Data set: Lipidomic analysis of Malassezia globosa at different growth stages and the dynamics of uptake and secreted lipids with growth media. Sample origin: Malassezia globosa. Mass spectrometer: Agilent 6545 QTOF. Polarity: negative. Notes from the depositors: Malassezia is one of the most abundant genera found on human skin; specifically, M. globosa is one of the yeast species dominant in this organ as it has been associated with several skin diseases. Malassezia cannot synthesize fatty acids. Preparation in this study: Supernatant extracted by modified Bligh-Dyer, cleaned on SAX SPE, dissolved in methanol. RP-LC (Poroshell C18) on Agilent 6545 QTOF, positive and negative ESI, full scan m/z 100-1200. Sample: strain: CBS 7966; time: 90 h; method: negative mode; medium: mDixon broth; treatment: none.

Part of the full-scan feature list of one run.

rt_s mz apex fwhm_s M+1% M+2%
28 203.016 2.2e3 2 - -
39 146.966 3.7e3 2 - -
41 955.971 4.4e3 6 - -
41 155.874 2.0e3 5 - -
42 325.185 2.6e3 5 - -
42 311.170 2.0e3 6 - -
43 129.976 2.9e3 3 - -
44 146.966 6.0e3 2 - -
45 133.010 3.1e3 3 - -
45 132.013 2.0e3 3 - -
45 123.902 6.1e3 2 - -
45 125.900 3.6e3 4 - -
47 196.995 2.8e3 4 - -
47 348.955 2.5e3 3 - -
47 288.988 3.4e3 3 16 -
48 229.021 3.6e3 4 - -
50 303.003 4.1e3 4 21 -
50 321.005 5.7e3 4 19 76
55 407.282 3.4e3 2 29 -
56 171.831 2.1e3 6 - -
59 448.308 2.1e3 2 - -
61 405.266 3.0e3 3 25 -
63 448.308 1.3e4 2 34 5
65 169.834 2.5e3 9 - -
66 253.145 5.5e3 3 19 -
66 209.155 4.4e3 3 17 -
66 223.798 2.0e3 14 - -
67 248.972 4.1e3 198 - -
67 167.836 2.1e3 23 - -
75 407.281 1.9e4 3 24 -
75 453.287 5.5e3 3 23 -
75 293.177 3.0e3 4 - -
79 982.990 3.4e3 72 - -
82 1033.988 7.6e4 78 - -
82 432.313 5.2e3 3 38 -
85 391.287 4.2e3 3 - -
88 249.150 3.4e3 3 15 -
93 277.145 8.8e3 3 16 -
101 167.836 2.0e3 4 - -
112 391.287 8.4e3 3 28 4
112 437.292 1.6e4 3 32 7
121 479.301 2.3e3 3 - -
121 459.273 2.0e3 3 - -
121 339.201 2.4e3 3 31 -
121 481.299 2.2e3 3 25 -
122 427.264 8.0e3 3 32 35
122 325.186 3.2e3 4 32 -
122 311.169 3.0e3 4 - -
122 391.287 2.3e5 3 26 4
122 437.292 3.4e4 3 28 5
122 783.580 1.5e4 3 51 19
122 805.561 2.3e3 2 52 18
122 112.986 7.6e3 8 - -
122 435.294 7.1e3 3 29 -
123 966.001 1.1e5 75 19 4
123 1033.988 7.7e4 75 - -
128 167.836 2.0e3 6 - -
132 169.834 2.6e3 18 - -
136 132.013 2.0e3 4 - -
137 223.798 2.1e3 5 - -
150 133.009 2.2e3 9 - -
200 291.198 3.2e3 2 20 -
200 291.197 2.4e3 4 26 -
206 421.297 2.2e3 2 - -
224 312.256 3.6e3 4 32 -
229 1033.988 7.9e4 73 - -
238 172.831 3.1e3 51 - -
243 473.285 9.1e3 4 29 7
246 271.229 2.2e3 5 - -
258 1033.988 7.9e4 107 - -
263 133.009 2.6e3 3 - -
267 518.372 2.1e3 5 - -
269 132.013 2.0e3 3 - -
270 982.990 3.8e3 260 - -
270 168.836 2.9e3 48 - -
339 170.833 3.7e3 237 - -
355 955.971 2.0e3 32 - -
358 1033.988 7.9e4 79 - -
371 327.234 5.6e3 3 - -
376 299.260 3.3e3 4 21 -
377 174.007 2.0e3 4 - -
380 187.004 2.0e3 3 - -
382 175.004 2.2e3 24 - -
386 325.186 5.4e3 4 23 -
386 339.201 4.3e3 4 31 -
386 311.169 4.3e3 4 20 -
389 303.234 9.2e3 4 24 6
391 170.833 2.7e3 23 - -
395 202.019 4.8e3 50 - -
396 982.991 2.8e3 11 - -
398 130.017 4.9e3 49 - -
400 279.234 9.8e3 3 25 -
403 329.250 4.6e3 3 31 -
410 131.014 6.2e3 50 - -
411 233.009 2.2e3 16 - -
414 781.564 4.3e3 3 57 27
414 159.009 1.1e4 50 - -
417 203.016 4.6e3 49 - -
418 130.996 5.3e3 35 - -
419 204.018 4.1e3 49 - -
420 781.564 3.7e3 3 65 22
422 201.022 2.0e3 5 - -
423 157.015 3.0e3 37 - -
423 205.014 5.0e3 60 - -
423 305.249 2.4e3 3 23 -
424 174.007 2.7e3 7 - -
430 130.000 2.6e3 6 - -
430 486.313 2.2e3 11 - -
431 158.012 8.9e3 50 - -
432 246.027 2.2e3 6 - -
432 187.004 2.1e3 21 - -
435 248.025 2.0e3 7 - -
435 487.310 3.9e3 28 - -
436 175.003 3.2e3 39 - -
438 239.060 2.7e3 6 - -
439 223.029 2.2e3 5 - -
439 305.250 4.6e3 3 22 -
440 597.475 7.1e3 3 37 15
440 409.280 5.3e3 4 29 -
440 423.295 5.2e3 4 41 12
440 395.264 3.9e3 3 - -
440 624.490 3.6e3 2 - -
440 413.257 3.2e3 3 - -
440 745.613 2.9e3 4 61 18
440 133.012 2.5e3 3 - -
440 429.249 2.1e3 2 - -
440 325.185 2.5e4 3 25 6
440 339.201 1.9e4 3 27 8
440 311.170 1.8e4 3 20 6
440 415.251 1.5e4 3 23 9
440 414.254 1.1e4 3 - -
440 387.239 8.8e3 3 - -
440 293.179 8.3e3 3 20 -
440 437.311 6.4e3 4 35 -
440 625.487 6.2e3 2 56 27
440 511.476 5.9e3 3 40 -
440 421.228 4.4e3 3 24 -
440 583.478 4.0e3 3 45 -
440 297.154 3.7e3 3 17 -
440 459.258 3.6e3 3 22 -
440 386.242 3.5e3 3 - -
440 458.261 3.3e3 2 - -
440 373.242 3.3e3 3 33 -
440 139.007 3.1e3 2 - -
440 130.996 3.0e3 3 - -
440 669.494 2.9e3 2 28 -
440 596.477 2.7e3 3 - -
440 301.240 2.6e3 3 24 -
440 381.234 2.5e3 3 36 -
440 443.246 2.5e3 3 - -
440 641.483 2.4e3 2 32 -
440 668.498 2.1e3 2 - -
440 457.300 2.1e3 4 33 64
440 341.233 2.1e3 3 - -
440 401.235 2.1e3 2 - -
440 389.252 2.1e3 3 39 -
440 431.246 2.1e3 2 - -
440 442.250 2.1e3 2 - -
440 255.234 2.8e5 4 18 2
440 337.207 5.3e3 3 21 -
440 309.175 2.2e3 4 - -
440 256.268 2.2e3 4 - -
440 451.326 2.1e3 5 46 -
441 265.149 4.5e3 3 13 -
441 323.222 3.0e3 4 18 -
441 451.293 2.8e3 4 30 33
442 417.323 2.7e3 6 31 -
442 313.079 2.1e3 6 - -
445 159.009 1.0e4 9 - -
445 132.868 3.8e3 9 - -
445 187.004 2.1e3 5 - -
446 134.865 2.7e3 10 - -
446 175.004 2.7e3 8 - -
446 486.313 2.3e3 8 - -
446 204.018 3.5e3 8 - -
447 157.015 3.1e3 8 - -
448 131.014 5.9e3 9 - -
448 130.997 5.1e3 8 - -
448 203.016 4.5e3 7 - -
448 487.310 4.3e3 8 - -
449 202.019 3.6e3 8 - -
449 982.990 2.2e3 8 - -
450 205.014 4.6e3 9 - -
450 158.012 8.1e3 9 - -
450 130.017 3.9e3 9 - -
450 130.000 2.6e3 8 - -
450 170.833 2.0e3 9 - -
450 689.538 3.4e3 3 48 -
452 417.323 2.6e3 4 - -
452 223.029 3.6e3 3 23 -
453 281.250 1.9e5 3 20 3
453 441.267 4.9e3 4 - -
453 311.170 4.1e3 4 22 -
453 451.327 3.1e3 3 33 -
453 563.507 3.0e3 3 - -
453 745.612 2.5e3 3 56 -
453 437.311 2.1e3 3 - -
453 325.185 5.3e3 3 24 -
453 313.080 5.1e3 4 30 17
453 339.201 3.9e3 3 27 -
453 293.179 3.5e3 3 23 -
453 440.270 2.6e3 5 - -
453 239.060 3.9e3 3 - -
453 165.041 3.3e3 3 - -
454 105.017 2.2e3 6 - -
462 281.250 4.0e3 4 24 -
465 510.361 2.7e3 4 41 -
467 689.538 4.9e3 3 43 10
468 134.865 3.5e3 66 - -
468 158.012 8.8e3 66 - -
469 488.313 2.1e3 40 - -
471 130.996 5.5e3 66 - -
472 1035.993 3.6e3 70 - -
473 746.616 3.4e3 22 - -
473 515.323 2.4e3 34 - -
475 982.990 3.0e3 49 - -
478 745.612 6.8e3 20 - -
478 204.018 4.1e3 66 - -
481 157.015 3.3e3 65 - -
482 765.569 4.5e3 3 66 20
487 202.019 4.2e3 65 - -
487 187.004 2.2e3 14 - -
488 232.013 2.0e3 6 - -
488 186.007 2.0e3 9 - -
491 130.000 2.9e3 31 - -
491 205.014 5.1e3 65 - -
492 132.868 2.9e3 14 - -
495 249.022 2.5e3 8 - -
496 175.003 3.4e3 39 - -
497 702.533 2.1e3 4 51 -
499 130.017 5.0e3 65 - -
500 203.016 4.7e3 65 - -
506 159.009 1.2e4 66 - -
507 728.550 3.1e3 3 38 -
508 233.009 2.5e3 10 - -
510 174.007 2.8e3 17 - -
517 131.014 6.7e3 65 - -
517 129.021 2.1e3 5 - -
520 133.011 2.3e3 9 - -
520 285.272 2.0e3 3 - -
520 165.041 7.2e3 3 - -
520 239.060 3.2e3 3 - -
521 1033.988 8.2e4 103 21 -
521 479.359 5.1e3 3 25 -
521 745.613 3.9e3 3 52 21
521 313.080 3.7e3 3 26 18
521 223.028 2.8e3 3 - -
521 293.179 2.2e3 4 - -
521 283.266 7.6e4 3 21 -
521 417.324 3.1e3 4 31 -
521 149.010 2.7e3 2 - -
521 465.343 2.2e3 3 - -
521 443.283 3.5e3 5 29 -
521 339.201 2.4e3 6 29 -
521 311.170 2.3e3 4 32 -
522 661.443 1.9e4 3 49 11
522 459.328 2.8e3 4 - -
522 325.186 3.0e3 5 - -
522 442.286 2.3e3 5 - -
523 487.290 2.2e3 5 - -
525 174.007 2.3e3 8 - -
526 982.990 2.7e3 7 - -
526 187.004 2.0e3 7 - -
527 175.004 2.8e3 8 - -
527 249.021 2.1e3 5 - -
529 233.009 2.5e3 7 - -
530 514.325 2.4e3 10 - -
530 645.512 2.6e3 3 50 14
531 417.323 2.8e3 5 - -
531 309.281 2.5e3 4 28 -
532 223.029 2.2e3 4 - -
532 132.923 2.0e3 6 - -
532 239.060 2.0e3 4 - -
532 165.041 3.4e3 4 - -
533 479.358 3.8e3 4 28 -
533 1033.988 7.8e4 79 - -
535 968.006 3.7e3 19 - -
539 671.527 6.4e3 4 47 15
544 525.454 2.5e3 4 39 -
558 201.023 2.1e3 16 - -
561 113.003 2.1e3 7 - -
561 669.512 7.9e3 4 55 17
566 170.833 2.0e3 11 - -
576 686.539 2.3e3 3 - -
584 1034.991 1.7e4 79 - -
585 134.865 2.5e3 10 - -
585 712.554 2.0e3 3 54 -
588 187.004 2.7e3 8 - -
595 686.538 7.8e3 4 45 13
599 201.023 2.3e3 17 - -
604 712.554 5.7e3 4 47 -
608 132.868 2.5e3 6 - -
609 645.512 1.2e4 4 46 -
620 204.018 4.4e3 34 - -
620 671.528 3.2e4 4 47 12
632 857.191 2.4e3 9 - -
632 147.009 2.4e3 8 - -
642 651.501 2.0e3 4 52 -
651 143.902 2.3e3 2 - -
653 577.487 2.0e3 6 53 -
660 1033.988 8.1e4 45 - -
661 955.970 2.0e3 4 - -
665 129.021 2.3e3 6 - -
667 982.990 3.2e3 57 - -
667 201.022 2.0e3 25 - -
671 601.486 4.6e3 4 46 -
671 577.486 2.4e3 5 - -
682 628.505 3.1e3 5 31 -
683 627.501 5.9e3 5 - -
684 103.002 2.2e3 7 - -
688 133.010 2.3e3 5 - -
689 1033.988 7.8e4 82 - -
693 699.523 3.8e3 5 54 16
696 673.544 8.6e3 5 62 -
702 653.517 3.1e4 4 46 -
702 544.352 2.0e3 5 - -
703 545.350 3.0e3 6 - -
703 655.527 3.7e3 7 - -
705 186.007 2.5e3 2 - -
710 729.618 7.7e3 9 54 -
713 709.650 2.1e3 7 41 -
714 629.517 2.8e3 4 38 -
714 931.209 2.5e3 6 94 56
721 579.502 7.7e3 5 47 9
729 641.517 2.1e3 5 55 -
739 147.009 2.1e3 9 - -
740 579.502 8.0e3 5 39 13
751 186.007 2.1e3 4 - -
752 233.009 2.5e3 9 - -
753 113.003 2.1e3 10 - -
756 675.523 7.8e3 5 52 15
757 232.012 2.1e3 4 - -
761 174.007 3.8e3 3 - -
765 697.505 2.5e3 5 - -
765 692.513 2.3e3 3 42 -
765 629.518 9.0e4 5 44 -
765 701.538 1.7e4 5 55 13
765 1260.040 3.5e3 3 96 46
765 673.525 2.7e3 4 45 -
766 632.526 2.4e3 4 - -
766 461.311 2.3e3 6 33 -
767 104.997 2.0e3 4 - -
770 201.022 2.7e3 2 - -
771 233.009 2.3e3 6 - -
774 516.325 3.0e3 16 - -
774 699.541 4.8e3 5 60 -
774 815.534 2.7e3 4 - -
775 655.534 2.0e5 4 45 12
775 1312.072 1.5e4 3 88 44
775 718.529 7.3e3 3 48 19
775 691.510 4.6e3 3 46 40
775 769.531 4.1e3 3 63 31
775 741.532 2.8e3 4 58 -
776 723.521 3.9e3 6 55 -
776 325.185 2.8e3 6 - -
776 139.007 2.1e3 4 - -
777 115.921 2.6e3 2 - -
783 190.019 2.2e3 4 - -
783 629.517 4.0e3 5 - -
784 1175.779 8.4e3 5 89 34
785 104.997 2.3e3 2 - -
793 103.002 2.0e3 3 - -
798 248.971 2.3e3 49 - -
799 643.533 2.0e3 6 - -
800 129.021 2.4e3 4 - -
801 959.241 2.0e3 4 56 54
809 132.014 2.3e3 1 - -
814 643.533 2.2e3 4 - -
827 232.013 2.2e3 16 - -
830 982.990 3.1e3 86 - -
831 1027.869 7.5e3 5 66 26
831 629.517 2.2e3 5 - -
838 201.023 2.4e3 12 - -
842 203.016 6.0e3 23 - -
845 143.901 2.3e3 3 - -
849 559.476 3.6e3 6 52 -
850 607.460 2.8e3 8 48 -
852 703.554 4.3e3 5 - -
853 704.557 2.3e3 4 33 -
856 782.619 3.5e3 5 - -
857 783.621 2.0e3 5 - -
862 657.549 3.2e4 5 44 12
868 559.476 2.0e3 6 37 -
882 779.679 2.3e3 5 - -
883 129.021 2.1e3 18 - -
907 202.019 4.8e3 67 - -
909 561.491 3.2e3 8 - -
909 186.007 2.3e3 13 - -
909 417.323 2.0e3 8 36 -
909 205.014 6.1e3 145 - -
909 233.009 2.6e3 20 18 -
909 325.185 3.2e3 7 - -
909 232.013 2.3e3 5 - -
910 159.009 1.5e4 529 - -
910 158.012 1.2e4 527 - -
911 157.015 3.7e3 80 - -
911 293.179 2.0e3 6 - -
912 131.014 9.5e3 528 - -
913 130.017 6.8e3 167 - -
915 175.003 4.8e3 127 - -
